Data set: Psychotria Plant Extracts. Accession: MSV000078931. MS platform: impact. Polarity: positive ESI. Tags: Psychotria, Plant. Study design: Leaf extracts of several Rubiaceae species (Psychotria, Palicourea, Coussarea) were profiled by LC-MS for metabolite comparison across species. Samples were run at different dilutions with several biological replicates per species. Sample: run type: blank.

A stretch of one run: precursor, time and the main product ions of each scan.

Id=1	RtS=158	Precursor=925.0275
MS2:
(565.9573) 6
(677.9735) 10
(789.9917) 11
(922.0093) 100
(923.0112) 27

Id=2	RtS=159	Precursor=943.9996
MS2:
(174.9053) 87
(442.4700) 93
(482.8650) 82
(498.4656) 100
(507.5014) 76
(603.1776) 69
(642.0988) 69
(713.6517) 67
(789.9512) 71
(922.0437) 85

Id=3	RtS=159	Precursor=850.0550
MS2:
(245.9467) 17
(329.1823) 20
(431.9335) 22
(449.8268) 26
(468.0579) 24
(503.8313) 20
(543.9673) 18
(807.9944) 100
(808.0464) 46
(809.0116) 24

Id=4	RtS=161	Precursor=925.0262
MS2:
(565.9605) 7
(677.9819) 11
(678.9597) 4
(789.9930) 18
(922.0126) 100
(923.0102) 38

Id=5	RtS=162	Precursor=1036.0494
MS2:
(130.9986) 65
(132.0051) 39
(293.2127) 45
(401.1758) 41
(504.4880) 52
(526.5033) 59
(526.5126) 65
(536.0998) 50
(555.3947) 46
(944.0021) 100

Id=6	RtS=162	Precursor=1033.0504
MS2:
(115.0379) 35
(187.8007) 37
(466.3713) 36
(501.0428) 32
(526.5019) 100
(527.0084) 68
(527.9891) 43
(572.9898) 34
(638.9453) 39
(848.9783) 33

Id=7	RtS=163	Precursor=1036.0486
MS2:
(99.8630) 30
(115.0370) 69
(131.0061) 33
(198.8105) 32
(526.5131) 72
(527.0094) 68
(533.5085) 37
(535.5056) 30
(922.0325) 48
(943.9943) 100

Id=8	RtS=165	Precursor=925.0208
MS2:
(677.9770) 11
(789.9863) 9
(922.0096) 100
(923.0124) 31

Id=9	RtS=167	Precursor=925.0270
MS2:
(565.9628) 7
(677.9781) 10
(789.9923) 14
(922.0125) 100
(923.0109) 40

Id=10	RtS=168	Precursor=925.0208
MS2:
(321.9286) 4
(565.9659) 6
(677.9733) 8
(789.9940) 14
(790.9973) 7
(922.0084) 100
(923.0106) 35

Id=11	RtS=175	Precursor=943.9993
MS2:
(373.9180) 53
(388.1719) 44
(434.0039) 58
(440.4378) 42
(442.4827) 36
(458.9953) 41
(498.4847) 40
(628.9584) 47
(789.9626) 35
(943.9929) 100

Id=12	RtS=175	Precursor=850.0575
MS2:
(175.9889) 42
(211.0316) 43
(347.4073) 57
(349.1419) 48
(368.9583) 44
(471.9630) 48
(655.9532) 42
(675.9683) 64
(807.9993) 100
(808.9934) 78

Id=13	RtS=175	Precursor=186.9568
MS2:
(97.9884) 67
(116.9715) 43
(128.9587) 100
(131.8885) 29
(140.9652) 50
(145.1021) 38
(171.0939) 51

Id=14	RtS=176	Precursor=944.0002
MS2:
(275.0883) 32
(381.9195) 32
(388.9449) 37
(408.9996) 31
(498.4859) 33
(522.9653) 37
(542.8218) 32
(679.0232) 31
(791.1437) 33
(943.9899) 100

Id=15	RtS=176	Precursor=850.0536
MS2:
(343.9624) 13
(472.9496) 13
(479.8611) 12
(523.9671) 11
(610.1440) 11
(675.9956) 13
(677.0020) 11
(807.2241) 11
(808.0012) 100
(808.9948) 13

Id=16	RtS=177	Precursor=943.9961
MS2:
(404.3798) 43
(410.4539) 36
(451.4792) 35
(480.4760) 55
(614.7986) 30
(716.8513) 35
(741.6655) 40
(831.1143) 40
(902.0012) 33
(944.0018) 100

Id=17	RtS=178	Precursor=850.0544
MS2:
(236.9508) 23
(266.1308) 21
(310.0872) 23
(438.2812) 20
(449.9665) 20
(503.2778) 24
(543.9816) 20
(675.9511) 21
(676.9916) 22
(807.9961) 100

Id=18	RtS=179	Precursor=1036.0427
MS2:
(119.0254) 46
(498.4982) 54
(519.4937) 69
(526.4163) 44
(526.5023) 100
(526.9873) 45
(547.0170) 45
(660.9001) 44
(922.0178) 71
(943.9905) 61

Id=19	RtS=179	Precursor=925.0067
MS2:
(247.9369) 4
(565.9574) 5
(677.9786) 9
(789.9855) 12
(922.0078) 100
(923.0137) 34

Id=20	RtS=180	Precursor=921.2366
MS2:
(321.9240) 19
(433.9431) 14
(453.9478) 29
(454.9333) 17
(545.9678) 14
(565.9557) 41
(657.9733) 16
(677.9782) 76
(789.9928) 100
(790.9993) 31

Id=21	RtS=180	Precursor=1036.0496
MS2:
(284.9664) 49
(453.9609) 39
(526.5038) 100
(526.9733) 36
(527.0070) 41
(540.5058) 35
(728.7410) 34
(922.0078) 56
(943.9321) 56
(996.9781) 40

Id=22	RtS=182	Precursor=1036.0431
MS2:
(115.0359) 34
(432.1487) 43
(434.2572) 43
(470.9952) 37
(507.9816) 37
(514.9403) 38
(526.4993) 49
(526.9808) 39
(606.5801) 35
(943.9875) 100

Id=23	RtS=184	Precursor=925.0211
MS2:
(247.9283) 5
(321.9260) 4
(453.9534) 4
(565.9707) 5
(677.9731) 8
(789.9929) 11
(922.0117) 100
(923.0143) 42

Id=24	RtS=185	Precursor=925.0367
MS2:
(250.9064) 4
(321.9311) 5
(565.9687) 8
(566.9446) 4
(677.9758) 10
(789.9837) 12
(922.0087) 100
(923.0145) 39

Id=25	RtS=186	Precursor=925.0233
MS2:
(565.9642) 7
(677.9786) 12
(789.9966) 10
(922.0114) 100
(923.0128) 32

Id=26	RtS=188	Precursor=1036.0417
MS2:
(115.0380) 47
(484.0117) 45
(526.5142) 70
(526.9966) 40
(527.0374) 48
(558.9703) 50
(767.7452) 39
(789.9794) 58
(943.9919) 100
(945.9711) 43

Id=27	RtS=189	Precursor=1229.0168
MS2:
(308.9910) 34
(321.9463) 31
(554.9355) 39
(743.8675) 52
(748.7228) 43
(809.3626) 59
(923.0218) 43
(944.9794) 38
(1096.9285) 39
(1229.0085) 100

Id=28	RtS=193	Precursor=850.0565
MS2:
(179.0810) 26
(256.7758) 27
(411.8865) 26
(461.0188) 41
(514.8317) 26
(655.9717) 37
(675.9940) 82
(693.9944) 33
(807.9965) 100
(808.9997) 37

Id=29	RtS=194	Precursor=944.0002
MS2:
(408.0943) 41
(424.4747) 43
(425.8577) 42
(456.9684) 39
(498.9737) 42
(550.5324) 39
(741.3130) 43
(757.7193) 57
(818.6241) 37
(943.9891) 100

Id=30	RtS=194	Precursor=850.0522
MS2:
(155.9794) 54
(164.9591) 48
(248.9335) 55
(302.0336) 57
(351.0001) 52
(507.7211) 55
(530.5845) 48
(655.9591) 54
(675.9738) 69
(808.0081) 100
